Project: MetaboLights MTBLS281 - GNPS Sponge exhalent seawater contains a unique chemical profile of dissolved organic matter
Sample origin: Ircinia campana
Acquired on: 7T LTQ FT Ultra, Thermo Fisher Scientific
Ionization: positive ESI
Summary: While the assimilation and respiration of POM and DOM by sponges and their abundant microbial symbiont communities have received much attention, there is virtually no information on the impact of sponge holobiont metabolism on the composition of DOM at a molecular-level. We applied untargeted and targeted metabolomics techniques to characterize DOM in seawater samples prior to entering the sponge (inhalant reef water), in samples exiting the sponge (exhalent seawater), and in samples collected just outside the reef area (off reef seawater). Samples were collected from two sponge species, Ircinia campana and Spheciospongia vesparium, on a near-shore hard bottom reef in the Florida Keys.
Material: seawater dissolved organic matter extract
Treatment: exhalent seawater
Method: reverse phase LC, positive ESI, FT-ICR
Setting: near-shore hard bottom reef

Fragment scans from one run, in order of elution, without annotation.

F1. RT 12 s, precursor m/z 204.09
125.9684[64] | 138.0198[12] | 143.9132[4] | 162.0627[6] | 167.9240[42] | 176.1205[8] | 186.0251[100].

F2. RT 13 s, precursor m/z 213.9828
127.9534[34] | 153.1082[5] | 154.0716[11] | 155.0156[7] | 158.0654[9] | 168.0925[17] | 170.0738[6] | 170.9223[8] | 172.0131[25] | 172.9062[100] | 177.1497[6] | 182.0881[5] | 184.1671[6] | 185.0420[10] | 185.9542[21] | 195.0138[26] | 196.0388[64] | 197.0187[7].

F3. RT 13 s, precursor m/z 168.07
97.9795[4] | 107.9352[3] | 122.0140[4] | 123.9680[8] | 125.9943[100] | 126.8936[4] | 137.9911[6] | 140.0135[9] | 150.0009[35].

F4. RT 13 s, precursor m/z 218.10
125.9806[25] | 138.0324[16] | 159.1200[4] | 167.9323[100] | 171.9945[6] | 176.1365[11] | 176.8779[59] | 186.0190[53] | 190.0484[14] | 200.0181[52] | 201.1062[4].

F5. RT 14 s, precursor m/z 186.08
59.9125[3] | 98.0524[3] | 113.9480[3] | 125.9629[33] | 126.9726[6] | 137.9693[10] | 139.9675[5] | 141.9276[12] | 143.9857[35] | 154.0219[4] | 158.0369[6] | 167.9888[100] | 169.0394[5].

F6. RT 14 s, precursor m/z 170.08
81.9097[4] | 109.9503[27] | 110.9296[13] | 123.9589[7] | 125.9301[4] | 127.9618[93] | 137.8787[4] | 139.8492[3] | 142.1171[10] | 151.9446[100] | 152.9440[5].

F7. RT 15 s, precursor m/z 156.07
95.8935[6] | 96.9545[4] | 109.8675[26] | 110.9636[3] | 113.9291[100] | 123.9433[3] | 127.9630[16] | 137.9521[66] | 138.8781[7].

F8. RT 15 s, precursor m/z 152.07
82.9793[30] | 95.9781[4] | 109.8960[100] | 110.9350[17] | 123.8830[16] | 124.9634[5] | 133.8940[29] | 135.0291[9].

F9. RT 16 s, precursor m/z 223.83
138.9621[12] | 162.9969[21] | 164.0929[15] | 165.0495[16] | 176.9733[40] | 178.0543[25] | 179.1068[10] | 180.1038[11] | 180.9851[27] | 182.0069[26] | 182.8842[82] | 191.0831[9] | 192.1612[10] | 195.0883[39] | 196.0312[26] | 205.0098[100] | 206.0918[62] | 207.0218[10].

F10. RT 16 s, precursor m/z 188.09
59.9194[4] | 83.9610[4] | 98.0535[3] | 98.9690[4] | 109.8609[5] | 111.0313[8] | 125.9208[61] | 127.9825[15] | 129.0659[5] | 141.9673[16] | 143.9979[11] | 145.9580[25] | 146.8988[11] | 151.9656[7] | 156.1196[6] | 160.0370[15] | 169.9876[100] | 170.9511[7].

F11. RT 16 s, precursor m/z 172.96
95.0467[7] | 110.0343[6] | 110.8701[5] | 111.9475[12] | 112.9963[23] | 114.0328[4] | 126.0814[5] | 126.9971[15] | 128.0499[4] | 129.9954[17] | 130.9822[17] | 140.1070[6] | 141.0252[21] | 144.1261[6] | 144.9906[31] | 154.0936[37] | 154.9481[100] | 156.0771[5].

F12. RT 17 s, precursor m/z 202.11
83.9731[9] | 109.9510[8] | 124.8840[8] | 126.0496[37] | 139.8638[6] | 141.9128[36] | 143.0801[7] | 155.9963[27] | 158.1361[7] | 159.1121[6] | 160.0718[23] | 160.9388[21] | 165.8866[11] | 170.0020[26] | 174.0501[19] | 183.9825[100] | 185.0450[11] | 187.1449[6].

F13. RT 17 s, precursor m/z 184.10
123.8994[23] | 124.9293[10] | 137.9819[11] | 140.0421[8] | 141.9577[100] | 151.9289[11] | 156.0853[16] | 165.9725[52] | 166.9883[10].

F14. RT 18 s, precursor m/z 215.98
142.0150[14] | 155.9954[10] | 156.9541[9] | 169.0573[9] | 169.9673[19] | 171.1759[8] | 173.1826[12] | 174.0457[32] | 174.9803[100] | 179.9620[10] | 182.9672[9] | 183.9506[14] | 187.0195[28] | 188.1433[42] | 197.0844[17] | 198.0719[90] | 198.9451[10] | 201.2385[10].

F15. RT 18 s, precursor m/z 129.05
66.9529[4] | 82.9031[44] | 86.8863[36] | 87.9227[4] | 100.9292[15] | 101.8874[10] | 110.9294[100] | 111.8493[13].

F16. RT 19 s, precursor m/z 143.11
68.9482[3] | 82.8971[7] | 96.9387[27] | 98.9171[5] | 100.8657[6] | 106.9789[3] | 110.8438[21] | 114.8937[7] | 124.8969[100] | 125.9222[5].

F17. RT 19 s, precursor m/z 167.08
106.9365[5] | 109.1181[4] | 110.9895[31] | 121.0564[8] | 123.0076[3] | 124.0069[3] | 124.9250[100] | 125.8829[45] | 134.9739[4] | 138.9415[22] | 139.9856[6] | 148.9994[40] | 150.0785[10].

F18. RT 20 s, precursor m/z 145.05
68.8965[4] | 70.9636[5] | 72.9717[3] | 83.0396[3] | 84.8807[7] | 96.9549[7] | 98.8684[40] | 101.9898[3] | 103.0005[16] | 103.8746[17] | 112.8940[4] | 114.9458[5] | 117.0047[3] | 123.8730[3] | 126.9748[100] | 127.9882[6].

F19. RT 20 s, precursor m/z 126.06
83.9279[100] | 97.9883[11] | 99.0254[3] | 107.9854[9] | 108.9334[11].

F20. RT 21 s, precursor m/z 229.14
82.9511[3] | 129.0072[16] | 146.8886[23] | 155.1245[6] | 156.9048[4] | 169.1168[8] | 169.9536[12] | 182.9587[17] | 185.0490[4] | 186.9931[13] | 187.9369[23] | 193.0348[14] | 201.1163[14] | 210.9887[100] | 212.0525[4].

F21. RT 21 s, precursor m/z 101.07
57.9970[23] | 58.9070[100] | 71.0249[5] | 72.9630[49] | 79.9559[7] | 84.0454[29].

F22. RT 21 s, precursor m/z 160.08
74.0514[6] | 74.9717[7] | 98.0439[39] | 100.0567[24] | 104.0512[14] | 113.1075[9] | 113.9853[28] | 115.0165[6] | 115.9303[22] | 117.8550[24] | 118.9715[11] | 127.9453[25] | 132.1107[33] | 133.0257[8] | 140.0527[5] | 142.0154[100] | 143.1234[8] | 148.0361[9].

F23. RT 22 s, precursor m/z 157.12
80.9000[3] | 82.9177[4] | 92.9602[3] | 94.8563[5] | 96.9638[13] | 110.9392[15] | 112.9282[8] | 114.0891[4] | 114.8931[14] | 115.8995[4] | 120.9970[12] | 124.8817[10] | 128.9360[11] | 136.1639[4] | 138.9270[100].

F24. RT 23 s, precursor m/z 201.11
109.1099[6] | 110.8860[8] | 128.9690[37] | 141.0422[13] | 145.0540[6] | 155.1330[12] | 156.0667[5] | 157.0296[6] | 158.9845[16] | 159.8480[48] | 168.9088[6] | 173.0321[13] | 183.0398[100] | 183.9428[7].

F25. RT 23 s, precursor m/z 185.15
71.0073[5] | 83.1057[3] | 84.9572[4] | 96.9093[3] | 111.1001[4] | 120.9471[4] | 122.9905[6] | 124.9829[12] | 128.9794[4] | 139.1348[9] | 140.9627[14] | 143.1068[17] | 143.9117[23] | 149.0575[29] | 153.0695[13] | 157.1338[7] | 167.0690[100] | 168.0669[9].

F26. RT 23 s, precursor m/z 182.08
95.9835[5] | 110.0804[4] | 111.9517[10] | 114.0382[4] | 122.0955[19] | 123.0040[7] | 126.0166[8] | 136.0541[32] | 137.1104[7] | 138.0470[22] | 139.0207[12] | 139.9405[80] | 140.9267[23] | 150.0199[60] | 154.0133[27] | 160.9680[4] | 164.0505[100] | 165.0484[20].

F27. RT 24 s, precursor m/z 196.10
109.8602[10] | 112.0577[8] | 123.0162[8] | 125.0062[7] | 136.0749[19] | 136.9943[13] | 138.0743[8] | 139.8524[8] | 150.0820[12] | 151.1041[12] | 152.0149[12] | 153.9878[92] | 154.8708[61] | 163.8926[12] | 165.7960[6] | 168.0336[25] | 177.9850[100] | 178.9292[23].

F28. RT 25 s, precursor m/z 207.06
96.9223[6] | 136.0251[4] | 136.9294[5] | 138.9267[6] | 146.9878[10] | 149.0454[4] | 150.9426[8] | 160.9825[19] | 161.9906[4] | 163.0995[7] | 164.0422[3] | 164.9470[24] | 165.9372[6] | 175.0013[5] | 178.9887[36] | 189.0003[100] | 190.0305[13] | 192.0995[4].

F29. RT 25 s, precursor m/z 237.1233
111.0036[6] | 134.9567[4] | 136.0949[4] | 137.0928[5] | 164.9005[5] | 166.9513[4] | 176.9654[28] | 178.0596[18] | 181.1314[4] | 191.0189[20] | 193.0789[7] | 195.0100[22] | 196.0066[10] | 201.0168[5] | 205.1308[7] | 209.1931[40] | 219.0096[100] | 220.1003[4].

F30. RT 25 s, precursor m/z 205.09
108.9680[6] | 120.9667[5] | 127.0718[21] | 135.1393[8] | 138.0423[3] | 139.0133[4] | 144.9021[15] | 146.9794[9] | 149.0481[14] | 155.1263[4] | 158.9441[25] | 161.0614[11] | 163.0140[31] | 163.9929[4] | 168.9990[16] | 177.0240[47] | 186.9948[100] | 188.0475[8].

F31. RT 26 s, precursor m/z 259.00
159.0997[6] | 195.0361[6] | 199.1208[7] | 200.8130[8] | 202.8607[7] | 213.1142[15] | 214.9857[10] | 216.0611[15] | 216.9908[29] | 217.8744[100] | 223.0263[16] | 229.0408[14] | 230.1078[16] | 231.0274[26] | 240.0955[24] | 241.0224[63] | 242.0123[7] | 243.8915[6].

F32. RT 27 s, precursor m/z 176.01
89.0168[12] | 108.0410[7] | 109.0373[11] | 116.0706[16] | 118.0536[19] | 130.0293[53] | 130.9530[7] | 131.9030[17] | 134.0044[42] | 135.0237[40] | 147.1530[30] | 147.9821[94] | 149.1181[7] | 156.9981[21] | 158.0549[100] | 159.0899[12] | 160.1185[6] | 161.1067[8].

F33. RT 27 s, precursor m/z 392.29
149.0408[79] | 150.0322[45] | 161.9919[13] | 211.1540[30] | 261.0652[13] | 264.1477[20] | 279.1006[57] | 279.9742[50] | 290.1791[20] | 304.9908[20] | 310.9153[14] | 329.0161[17] | 331.9353[49] | 333.0444[40] | 347.2034[18] | 355.8017[21] | 374.1496[100] | 375.3259[19].

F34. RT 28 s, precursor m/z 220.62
135.0556[10] | 148.0632[8] | 149.0226[11] | 160.0793[8] | 161.0558[13] | 162.0074[11] | 162.8925[8] | 174.1034[25] | 174.9774[29] | 176.1041[13] | 177.0475[14] | 178.1330[36] | 178.9668[37] | 192.1598[37] | 193.1865[24] | 202.0820[96] | 202.9950[100] | 204.1078[14].

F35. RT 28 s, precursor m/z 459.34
187.0619[26] | 231.2500[5] | 260.9879[23] | 286.3068[31] | 295.2318[27] | 333.0913[25] | 371.3366[22] | 406.0463[10] | 412.6667[4] | 415.0987[29] | 417.8299[22] | 423.1498[35] | 426.8615[14] | 440.0833[4] | 441.0851[100] | 442.2904[21] | 447.3600[15] | 453.2838[14].

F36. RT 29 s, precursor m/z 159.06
82.9203[4] | 98.9713[10] | 101.9414[12] | 112.9418[27] | 113.9632[5] | 116.0677[4] | 116.9062[8] | 117.9424[11] | 126.9041[19] | 131.0695[6] | 140.9515[100] | 142.1000[5].

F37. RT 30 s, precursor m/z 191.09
72.9466[3] | 108.9838[7] | 120.9281[8] | 131.0592[6] | 132.0128[4] | 134.8532[5] | 144.9113[14] | 146.9844[9] | 148.9826[28] | 149.8543[100] | 158.9928[5] | 161.9390[4] | 162.9649[41] | 164.0762[5] | 167.7929[6] | 172.9646[62] | 174.0777[25] | 176.0711[8].

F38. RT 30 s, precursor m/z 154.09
98.0052[5] | 107.9988[6] | 108.9876[5] | 109.8998[6] | 110.9302[7] | 111.8541[100] | 113.0378[14] | 121.9550[4] | 123.0388[4] | 125.9104[29] | 127.0683[5] | 132.9594[4] | 135.8839[68] | 136.9842[11].

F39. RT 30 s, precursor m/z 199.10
80.9641[10] | 83.0497[11] | 95.0577[11] | 97.0149[18] | 106.9385[8] | 111.0619[8] | 121.1014[10] | 124.9705[7] | 139.0387[8] | 153.1004[14] | 155.1892[7] | 156.9657[11] | 157.9897[34] | 163.1281[25] | 167.0210[11] | 171.0574[13] | 181.0220[100] | 199.1022[41].

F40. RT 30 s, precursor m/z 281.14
152.8903[5] | 207.1683[6] | 210.0967[4] | 220.9997[15] | 222.0713[6] | 225.1017[6] | 233.0159[6] | 235.0538[22] | 237.1603[7] | 239.0278[8] | 240.0150[10] | 245.2052[10] | 247.0387[5] | 252.3125[4] | 252.9825[14] | 253.9111[6] | 263.0583[100] | 264.0892[6].

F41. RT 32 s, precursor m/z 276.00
136.0206[7] | 174.0832[14] | 194.0909[15] | 216.0491[19] | 230.1369[20] | 231.2017[10] | 232.1439[11] | 233.0257[15] | 234.1955[19] | 235.1098[16] | 240.1182[10] | 241.0770[6] | 244.1842[17] | 247.1267[14] | 248.1512[13] | 257.1171[35] | 258.2165[100] | 258.9935[6].

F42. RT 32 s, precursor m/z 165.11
70.1019[5] | 80.8871[8] | 94.0270[7] | 98.0138[7] | 105.0144[9] | 105.9519[6] | 106.9058[9] | 108.9190[14] | 112.0261[7] | 119.0947[33] | 120.9544[6] | 122.9546[80] | 123.9561[36] | 134.9073[12] | 136.9476[76] | 137.9128[10] | 147.0448[100] | 148.0378[52].

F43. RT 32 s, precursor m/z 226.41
95.0509[6] | 124.1561[8] | 166.1106[28] | 169.0398[6] | 169.9153[11] | 180.1428[22] | 180.8485[11] | 182.1078[8] | 184.0769[31] | 184.9472[75] | 194.0433[10] | 196.0329[9] | 197.9719[22] | 199.0234[6] | 202.7937[8] | 208.0240[100] | 208.9378[21] | 211.1856[9].

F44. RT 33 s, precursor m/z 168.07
97.9464[4] | 107.9583[5] | 111.9693[3] | 122.0437[3] | 123.9553[7] | 125.9261[100] | 126.9403[4] | 137.9103[8] | 139.9387[11] | 149.9110[41] | 150.9729[4].

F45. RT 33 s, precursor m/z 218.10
83.9568[4] | 125.9400[22] | 138.0017[17] | 140.0114[5] | 158.0658[5] | 159.1658[6] | 162.0585[4] | 167.8912[100] | 172.0119[5] | 173.2024[5] | 176.1041[16] | 176.9121[25] | 182.0084[5] | 186.0067[52] | 190.1256[23] | 200.0286[60] | 201.0936[8].

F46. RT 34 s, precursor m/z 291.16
160.0318[5] | 165.0024[6] | 178.9100[5] | 207.2274[5] | 229.1447[12] | 231.0723[25] | 231.9256[10] | 233.1361[16] | 245.2439[22] | 246.2010[18] | 247.1720[8] | 249.0145[13] | 249.7275[12] | 255.1457[17] | 256.0788[7] | 263.1714[14] | 273.0786[100] | 274.1342[19].

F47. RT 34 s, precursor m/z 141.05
70.9274[5] | 80.9985[9] | 83.0034[7] | 84.9024[6] | 94.9754[23] | 97.0211[8] | 98.0405[9] | 98.9124[22] | 99.9389[6] | 108.9313[44] | 112.9502[27] | 122.9322[100] | 124.1036[10].

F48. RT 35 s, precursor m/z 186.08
125.9631[23] | 127.0168[7] | 138.0636[7] | 139.9537[4] | 141.9495[9] | 143.9605[31] | 150.1461[4] | 154.1736[3] | 158.0656[5] | 168.0130[100] | 169.0913[4].

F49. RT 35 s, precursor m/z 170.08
97.9402[4] | 109.8655[23] | 110.9472[15] | 112.0105[4] | 123.9810[15] | 125.9902[4] | 127.9734[86] | 137.9960[5] | 142.0371[14] | 152.0158[100] | 152.9381[11].

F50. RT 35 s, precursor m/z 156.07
85.9049[3] | 96.0375[7] | 97.0494[4] | 100.0774[3] | 109.9484[28] | 110.9485[5] | 112.1275[4] | 113.9808[100] | 114.8447[4] | 124.0366[6] | 128.0150[24] | 137.9677[69] | 139.0974[11] | 156.0680[18].

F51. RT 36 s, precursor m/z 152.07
82.9364[34] | 96.0652[4] | 108.9513[6] | 109.9199[100] | 110.9660[22] | 111.9708[5] | 123.9098[22] | 125.1656[8] | 133.9083[33] | 135.0159[18].

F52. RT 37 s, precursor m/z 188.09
59.9642[5] | 83.9474[5] | 98.0129[6] | 110.0280[3] | 110.8607[9] | 113.8483[5] | 125.8874[48] | 128.0131[8] | 141.8984[28] | 143.0879[5] | 144.0077[7] | 146.0256[29] | 146.9740[7] | 151.9371[13] | 156.0040[10] | 160.0741[10] | 170.0235[100] | 170.9551[18].

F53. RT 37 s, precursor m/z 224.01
152.0302[10] | 163.0616[13] | 164.0139[9] | 164.9434[46] | 177.0823[20] | 177.9609[27] | 179.0832[12] | 180.0929[12] | 181.0788[28] | 182.0089[25] | 182.8350[100] | 188.1128[11] | 194.9685[20] | 196.0622[24] | 200.8833[8] | 205.0132[51] | 206.0026[79] | 206.9731[16].

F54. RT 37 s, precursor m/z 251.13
161.0644[5] | 163.0690[5] | 165.0076[5] | 173.1751[6] | 187.1436[6] | 191.0972[11] | 191.9939[6] | 195.0882[7] | 205.0892[22] | 205.8997[6] | 207.1592[7] | 209.0876[19] | 210.0032[8] | 214.9804[7] | 219.0308[8] | 223.0990[14] | 232.1453[6] | 233.0465[100].

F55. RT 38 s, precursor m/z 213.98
109.9629[8] | 112.1172[7] | 127.9033[29] | 154.0020[15] | 156.8590[7] | 157.8949[30] | 168.1215[20] | 168.9434[7] | 171.0757[13] | 172.0217[15] | 172.8782[67] | 177.1087[12] | 184.9996[9] | 186.1710[23] | 195.0387[29] | 195.9971[100] | 196.9686[7] | 198.9248[6].

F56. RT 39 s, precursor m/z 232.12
125.9893[21] | 139.9827[13] | 168.0374[23] | 169.9214[8] | 172.9220[13] | 176.1592[14] | 182.0093[7] | 186.0720[21] | 187.1055[6] | 188.0155[10] | 189.0077[8] | 190.0491[26] | 190.9342[10] | 200.0601[49] | 201.0858[8] | 204.0771[56] | 214.0702[100] | 214.8273[14].

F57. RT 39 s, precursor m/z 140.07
71.9709[5] | 81.0101[3] | 84.0457[4] | 94.9638[5] | 95.9436[8] | 97.9643[100] | 98.9385[22] | 107.9755[4] | 111.9106[36] | 112.9985[17] | 121.9921[59] | 122.9943[17].

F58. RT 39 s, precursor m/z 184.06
98.0034[4] | 102.0828[4] | 123.9483[29] | 125.1060[12] | 125.9994[4] | 128.0756[5] | 138.0727[11] | 139.0786[3] | 139.9917[4] | 141.9798[100] | 142.8775[31] | 152.0399[20] | 154.0957[5] | 155.9885[18] | 165.9753[66] | 166.9651[12].

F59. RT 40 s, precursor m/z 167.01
80.9869[3] | 97.0763[3] | 107.0326[9] | 109.0244[3] | 111.0156[74] | 121.0277[9] | 123.9174[5] | 124.9865[100] | 125.9153[49] | 139.0054[16] | 140.1137[11] | 148.9864[49] | 150.0052[17].

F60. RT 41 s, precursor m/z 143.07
96.9129[17] | 98.9604[7] | 101.0056[7] | 101.8981[23] | 110.8731[16] | 115.0056[9] | 121.9529[3] | 124.9435[100] | 126.0351[4].
